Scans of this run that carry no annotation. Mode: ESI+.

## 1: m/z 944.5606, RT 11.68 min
m/z | Rel. Int.
146.9822 | 684
226.9487 | 67
603.5314 | 130
604.5353 | 84
625.5193 | 436
626.5126 | 227
749.5125 | 610
750.5149 | 254
751.5273 | 81
806.4920 | 85
808.5822 | 1000
809.5861 | 626
810.5913 | 289
811.6022 | 106

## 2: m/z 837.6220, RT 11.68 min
m/z | Rel. Int.
114.1277 | 270
146.9814 | 1000
184.0742 | 711
212.1051 | 441
603.5378 | 230
625.5112 | 297
626.5143 | 189
650.5250 | 202
651.5287 | 135
749.5029 | 283
750.5195 | 131
774.4949 | 92
833.5864 | 132
837.6314 | 257

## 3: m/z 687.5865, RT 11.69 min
m/z | Rel. Int.
119.0869 | 46
226.2511 | 144
240.2751 | 56
300.2786 | 46
422.3813 | 60
451.3727 | 89
452.3881 | 47
667.5949 | 44
684.5920 | 98
684.6555 | 101
685.3568 | 76
685.4321 | 282
685.6042 | 76
687.5925 | 1000

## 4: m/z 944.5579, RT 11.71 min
m/z | Rel. Int.
146.9819 | 596
226.9477 | 73
603.5237 | 127
604.5447 | 80
625.5167 | 331
626.5276 | 163
749.5073 | 633
750.5117 | 217
751.5080 | 84
808.5793 | 1000
809.5211 | 157
809.5832 | 540
810.5971 | 237
811.6008 | 104

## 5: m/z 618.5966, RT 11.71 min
m/z | Rel. Int.
151.0864 | 13
264.2769 | 12
266.2765 | 12
270.9678 | 13
282.2719 | 14
348.9689 | 12
477.9869 | 24
539.9594 | 18
615.4646 | 13
615.5251 | 18
615.5729 | 94
616.5013 | 17
616.5758 | 47
618.5961 | 1000

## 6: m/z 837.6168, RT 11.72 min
m/z | Rel. Int.
114.1275 | 136
146.9815 | 1000
164.9910 | 161
184.0727 | 928
212.1022 | 391
603.5350 | 157
604.5490 | 122
625.5181 | 385
626.5225 | 227
650.5093 | 164
651.5231 | 127
749.5049 | 261
750.5256 | 136
837.6169 | 490

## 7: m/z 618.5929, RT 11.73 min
m/z | Rel. Int.
175.1088 | 8
185.9482 | 7
252.9570 | 8
393.9547 | 8
455.9813 | 8
477.9619 | 10
540.0176 | 20
558.0058 | 8
615.4162 | 8
615.4590 | 8
615.5776 | 33
616.5166 | 22
616.5890 | 61
618.5964 | 1000

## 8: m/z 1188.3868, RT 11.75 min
m/z | Rel. Int.
184.0738 | 223
749.5201 | 125
782.5690 | 1000
783.5701 | 419
784.5114 | 106
808.4445 | 110
808.5909 | 968
809.5186 | 190
809.5904 | 598
810.5841 | 267
811.5970 | 132
832.5714 | 106
850.5416 | 153
851.5428 | 103

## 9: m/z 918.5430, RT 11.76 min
m/z | Rel. Int.
146.9820 | 615
283.3122 | 68
577.5278 | 94
578.5111 | 78
599.3798 | 66
599.4984 | 347
600.4648 | 126
600.4946 | 95
723.4996 | 413
724.4902 | 160
725.5159 | 61
782.5668 | 1000
783.5681 | 460
784.5455 | 137

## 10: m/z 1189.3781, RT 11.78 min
m/z | Rel. Int.
184.0715 | 194
749.5124 | 162
750.5093 | 78
782.5670 | 784
783.5837 | 395
784.5814 | 78
786.5905 | 232
808.4681 | 255
808.5820 | 1000
809.5942 | 523
810.4890 | 73
810.5882 | 281
832.5901 | 123
850.5573 | 106

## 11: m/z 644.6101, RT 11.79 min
m/z | Rel. Int.
254.2829 | 13
264.2658 | 11
313.2652 | 10
362.3322 | 11
515.4905 | 25
641.6033 | 16
642.4967 | 15
642.5823 | 24
644.6102 | 1000

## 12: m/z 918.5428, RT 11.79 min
m/z | Rel. Int.
146.9810 | 579
283.3009 | 87
577.5107 | 150
578.5312 | 89
599.4991 | 376
600.5004 | 154
723.4866 | 428
724.4942 | 201
780.5631 | 66
782.5674 | 1000
783.5646 | 397
784.5783 | 187
808.5964 | 62
918.5524 | 62

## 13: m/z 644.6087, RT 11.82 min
m/z | Rel. Int.
177.0109 | 10
226.9596 | 11
254.2717 | 11
254.2906 | 11
264.2693 | 18
294.3117 | 15
300.2953 | 11
312.3201 | 10
326.2752 | 9
362.3204 | 11
602.8550 | 10
642.6015 | 43
644.6092 | 1000

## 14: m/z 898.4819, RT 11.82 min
m/z | Rel. Int.
146.9796 | 117
283.3136 | 103
526.2552 | 78
649.5225 | 164
650.5326 | 71
773.4924 | 142
782.5408 | 89
808.5821 | 80
830.4958 | 1000
831.5026 | 640
832.5127 | 337
832.5896 | 276
833.4875 | 107
833.5927 | 133

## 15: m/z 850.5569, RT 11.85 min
m/z | Rel. Int.
146.9810 | 807
164.9893 | 58
467.2568 | 71
577.5145 | 290
578.5269 | 158
599.5002 | 517
600.5010 | 185
723.4929 | 552
724.5060 | 239
725.4863 | 100
780.5518 | 64
782.5632 | 1000
783.5693 | 422
784.5793 | 185

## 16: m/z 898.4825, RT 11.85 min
m/z | Rel. Int.
146.9824 | 241
196.0960 | 72
256.2753 | 74
649.5063 | 132
650.5246 | 129
773.5090 | 209
782.5787 | 99
783.5808 | 78
808.5917 | 98
830.4982 | 1000
831.5143 | 466
832.4990 | 265
832.5817 | 318
833.5074 | 76

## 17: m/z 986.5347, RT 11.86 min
m/z | Rel. Int.
146.9832 | 359
577.5239 | 104
578.5311 | 83
599.5037 | 376
600.5086 | 124
723.4965 | 342
724.4673 | 154
724.4903 | 166
782.4415 | 128
782.5673 | 1000
783.4762 | 180
783.5735 | 546
784.5694 | 116
785.5792 | 102

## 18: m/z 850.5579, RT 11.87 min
m/z | Rel. Int.
146.9813 | 1000
164.9919 | 104
467.2500 | 88
577.5200 | 366
578.5163 | 136
599.5016 | 597
600.5003 | 147
601.5143 | 77
723.4882 | 563
724.4279 | 85
724.4906 | 243
782.5657 | 989
783.5673 | 587
784.5821 | 78

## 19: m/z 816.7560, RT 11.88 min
m/z | Rel. Int.
146.9824 | 123
184.0724 | 193
185.0747 | 37
212.1035 | 1000
213.1033 | 130
214.1025 | 35
532.4437 | 43
798.7560 | 160
799.6962 | 39
799.7551 | 46
800.7576 | 60
814.6271 | 44
814.7824 | 41
816.7618 | 222

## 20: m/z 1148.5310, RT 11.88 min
m/z | Rel. Int.
184.0784 | 124
625.5128 | 86
749.5082 | 266
750.5074 | 109
782.5635 | 207
783.5597 | 181
806.4844 | 78
808.5837 | 1000
809.5886 | 696
810.5476 | 188
810.6071 | 267
876.5672 | 243
877.5771 | 105
878.5577 | 82

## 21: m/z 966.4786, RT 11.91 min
m/z | Rel. Int.
146.9832 | 295
226.9594 | 136
649.5040 | 151
773.5107 | 200
782.5793 | 187
808.5847 | 234
830.5046 | 1000
831.4432 | 183
831.5118 | 403
832.4047 | 94
832.5261 | 299
832.5834 | 214
833.5797 | 160
964.6768 | 124

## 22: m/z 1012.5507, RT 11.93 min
m/z | Rel. Int.
146.9815 | 225
603.5081 | 58
603.5439 | 66
625.5112 | 251
626.5109 | 119
749.5132 | 248
750.5159 | 152
751.5547 | 65
808.4385 | 69
808.5779 | 1000
809.5883 | 538
810.5937 | 217
811.5921 | 87
876.5636 | 71

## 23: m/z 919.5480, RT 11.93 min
m/z | Rel. Int.
146.9822 | 621
283.3097 | 79
577.5192 | 182
599.5067 | 385
600.4979 | 134
723.4880 | 572
724.4989 | 164
725.4921 | 86
782.5613 | 1000
783.4583 | 76
783.5688 | 457
784.5709 | 113
856.5169 | 86
917.6537 | 285

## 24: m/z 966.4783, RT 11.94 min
m/z | Rel. Int.
146.9824 | 326
226.9512 | 289
599.5021 | 143
649.5204 | 237
749.5049 | 168
774.5210 | 132
782.5759 | 338
808.5883 | 207
830.4979 | 1000
831.5074 | 647
832.4879 | 195
832.5869 | 456
833.5135 | 174
833.5795 | 161

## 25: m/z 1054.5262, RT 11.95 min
m/z | Rel. Int.
146.9761 | 148
599.5008 | 179
723.4983 | 164
749.5104 | 66
782.5085 | 336
782.5724 | 1000
783.4753 | 80
783.5645 | 309
784.5472 | 170
808.4911 | 101
808.5823 | 230
809.5973 | 123
830.4896 | 76
850.5662 | 80

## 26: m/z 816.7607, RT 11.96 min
m/z | Rel. Int.
146.9824 | 55
184.0312 | 30
184.0726 | 221
212.1036 | 1000
213.1078 | 77
214.1091 | 40
532.4579 | 32
637.5062 | 31
649.5001 | 33
798.6379 | 42
798.7461 | 143
799.7435 | 66
814.6225 | 60
814.7840 | 38

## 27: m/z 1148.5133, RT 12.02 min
m/z | Rel. Int.
146.9830 | 108
184.0722 | 79
749.4579 | 76
749.5119 | 108
750.5063 | 170
782.5616 | 116
783.5537 | 70
808.4686 | 101
808.5823 | 1000
809.5840 | 385
810.5169 | 81
810.5986 | 172
876.5696 | 95
878.5787 | 83

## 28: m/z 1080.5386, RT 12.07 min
m/z | Rel. Int.
146.9817 | 153
625.5000 | 99
749.5085 | 189
750.5338 | 63
751.5168 | 73
782.5733 | 205
783.5546 | 109
806.5153 | 70
808.4329 | 69
808.5798 | 1000
809.4572 | 60
809.5885 | 533
810.5844 | 186
811.5962 | 65

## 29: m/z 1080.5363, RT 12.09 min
m/z | Rel. Int.
146.9795 | 269
625.5095 | 113
626.5175 | 53
749.5095 | 146
750.5148 | 130
782.5632 | 146
783.5482 | 68
806.5006 | 116
808.4783 | 98
808.5885 | 1000
809.4675 | 89
809.5821 | 556
810.5733 | 160
876.5537 | 67

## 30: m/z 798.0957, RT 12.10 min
m/z | Rel. Int.
100.1137 | 106
146.9819 | 616
184.0722 | 1000
599.4971 | 120
625.5140 | 232
626.5290 | 117
723.4897 | 209
724.5004 | 110
749.5133 | 309
782.5670 | 542
783.5701 | 297
784.5758 | 92
786.6042 | 116
796.5727 | 167

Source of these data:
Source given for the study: animalia
Mass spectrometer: maXis
Preparation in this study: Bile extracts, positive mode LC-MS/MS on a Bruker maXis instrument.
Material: bile
Method: positive mode LC-MS/MS, maXis
Title: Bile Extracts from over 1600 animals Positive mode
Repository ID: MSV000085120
